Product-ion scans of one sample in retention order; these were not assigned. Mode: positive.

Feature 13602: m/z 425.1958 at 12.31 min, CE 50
278.1429  10000 / 219.0696  8003 / 137.0797  5840 / 80.0651  6235

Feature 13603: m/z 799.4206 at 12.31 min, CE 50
689.3812  5327 / 558.3238  4653 / 110.0714  10000 / 84.0804  4761

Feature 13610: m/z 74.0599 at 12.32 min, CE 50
74.0600  756 / 46.0650  10000

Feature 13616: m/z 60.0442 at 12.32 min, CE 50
60.0443  10000 / 43.0178  3247 / 42.0338  208

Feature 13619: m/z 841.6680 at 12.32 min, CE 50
547.6511  10000 / 451.2338  9051

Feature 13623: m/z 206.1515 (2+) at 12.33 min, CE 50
241.1545  1036 / 206.1517  10000 / 184.1572  1108 / 138.0918  854 / 119.1137  561 / 115.2189  548 / 84.0806  3608 / 72.7044  463 / 72.6174  474 / 70.0652  1772 / 67.4857  534 / 60.0806  724 / 58.0650  3647 / 54.3608  543

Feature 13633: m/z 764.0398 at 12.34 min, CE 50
737.9036  1571 / 312.5322  1483 / 283.9629  3369 / 136.0617  10000

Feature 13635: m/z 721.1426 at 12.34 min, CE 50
146.2863  8433 / 125.9755  8584 / 106.6228  10000 / 91.7839  9951

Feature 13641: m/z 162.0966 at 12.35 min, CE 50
162.0968  1179 / 115.0878  10000 / 100.0773  782 / 98.0614  798 / 91.0482  560 / 87.0738  742

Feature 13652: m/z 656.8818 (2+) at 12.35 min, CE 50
822.3660  7769 / 563.1203  7891 / 531.9113  10000 / 421.7741  8130 / 382.3171  7339 / 261.8623  7534

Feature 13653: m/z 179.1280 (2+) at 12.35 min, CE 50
230.4708  10000 / 160.9469  8315 / 94.9205  9497 / 61.2310  8872 / 55.7769  8618

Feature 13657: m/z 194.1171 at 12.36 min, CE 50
194.1174  5259 / 173.2126  811 / 135.0441  10000 / 107.0494  2476 / 58.0652  2603

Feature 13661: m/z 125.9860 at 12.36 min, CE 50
108.0444  10000 / 91.3704  2229 / 84.9598  3613 / 81.4817  1901 / 68.8363  2269 / 44.3476  2007

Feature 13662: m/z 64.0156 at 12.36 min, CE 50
58.5033  9023 / 54.8549  9121 / 47.2468  10000 / 41.4375  8359

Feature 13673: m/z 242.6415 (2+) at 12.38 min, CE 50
369.2495  2205 / 351.2388  2096 / 306.2172  3689 / 242.6416  3933 / 240.1706  5669 / 195.1490  1526 / 185.1282  2856 / 153.6125  2949 / 134.0446  2476 / 88.0391  7026 / 84.0806  10000 / 74.0235  1852 / 67.0542  2128 / 58.0650  6714

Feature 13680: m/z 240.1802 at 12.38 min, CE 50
228.4285  10000 / 164.8927  8560 / 146.9791  8110 / 121.6284  8765 / 111.1610  8721 / 108.0298  8457 / 84.7233  7979 / 77.3719  7515

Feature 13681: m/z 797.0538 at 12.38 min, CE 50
719.3708  2617 / 387.3629  2505 / 120.0810  4880 / 110.0714  10000 / 86.0962  4253 / 84.0807  5742

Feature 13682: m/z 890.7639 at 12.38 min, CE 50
625.4221  9168 / 410.5540  10000

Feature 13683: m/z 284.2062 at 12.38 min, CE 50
183.8289  8457 / 94.1342  9966 / 83.8133  10000 / 80.4575  9424 / 67.3907  9219 / 61.0657  8789

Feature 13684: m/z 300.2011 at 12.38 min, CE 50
251.2930  7646 / 247.3130  10000 / 240.6415  7183 / 143.6475  7783 / 132.0905  7031 / 106.5078  8203 / 74.2042  7573 / 52.6504  8804 / 51.8084  7432

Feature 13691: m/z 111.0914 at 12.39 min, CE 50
111.0916  10000 / 70.0651  2040

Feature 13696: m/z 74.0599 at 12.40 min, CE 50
74.0602  798 / 46.0651  10000

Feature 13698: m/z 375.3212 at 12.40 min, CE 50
316.7309  8706 / 187.7541  8574 / 154.1947  10000 / 92.9475  8169

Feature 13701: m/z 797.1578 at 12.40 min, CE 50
500.6494  10000 / 482.1713  9848

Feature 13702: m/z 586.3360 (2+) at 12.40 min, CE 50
943.2924  10000 / 306.3129  9248 / 142.8280  8892

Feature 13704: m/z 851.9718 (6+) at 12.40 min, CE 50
5011.5249  8818 / 4653.4536  9175 / 3190.9900  7661 / 2887.1899  8525 / 2610.5647  10000 / 2584.1409  7441 / 2525.4680  7856 / 2183.8281  7710 / 1798.5367  7417 / 1585.4005  7412 / 1347.0488  8081 / 866.7706  7363 / 528.3566  7373 / 411.4094  8271

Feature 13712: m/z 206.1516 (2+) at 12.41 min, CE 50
320.5267  660 / 273.0733  688 / 246.4532  748 / 241.1547  1024 / 206.1517  10000 / 200.2205  692 / 191.6409  720 / 185.0307  703 / 94.3213  734 / 84.0807  2214 / 77.7677  682 / 70.0654  933 / 60.0810  697 / 58.0651  2837

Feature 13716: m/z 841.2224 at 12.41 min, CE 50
803.4849  7835 / 789.3892  6984 / 787.0677  7849 / 669.5695  10000 / 602.3615  9125 / 575.7031  7180 / 546.1939  7170 / 513.3235  6271 / 500.9841  7385 / 473.0847  7053 / 437.9228  7326 / 420.9738  7028 / 403.5627  8060

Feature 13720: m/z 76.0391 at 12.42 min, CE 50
76.0390  10000 / 61.8083  7476

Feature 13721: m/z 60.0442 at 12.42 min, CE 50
60.0443  10000 / 51.0369  94 / 45.6370  100 / 43.0178  3655 / 42.0338  184

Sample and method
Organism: Homo sapiens (uninfected)
Instrument: Thermo Orbitrap Exploris 240
Material: red blood cells
Time: 12 h
Treatment: vehicle (DMSO)
Health: uninfected
Sample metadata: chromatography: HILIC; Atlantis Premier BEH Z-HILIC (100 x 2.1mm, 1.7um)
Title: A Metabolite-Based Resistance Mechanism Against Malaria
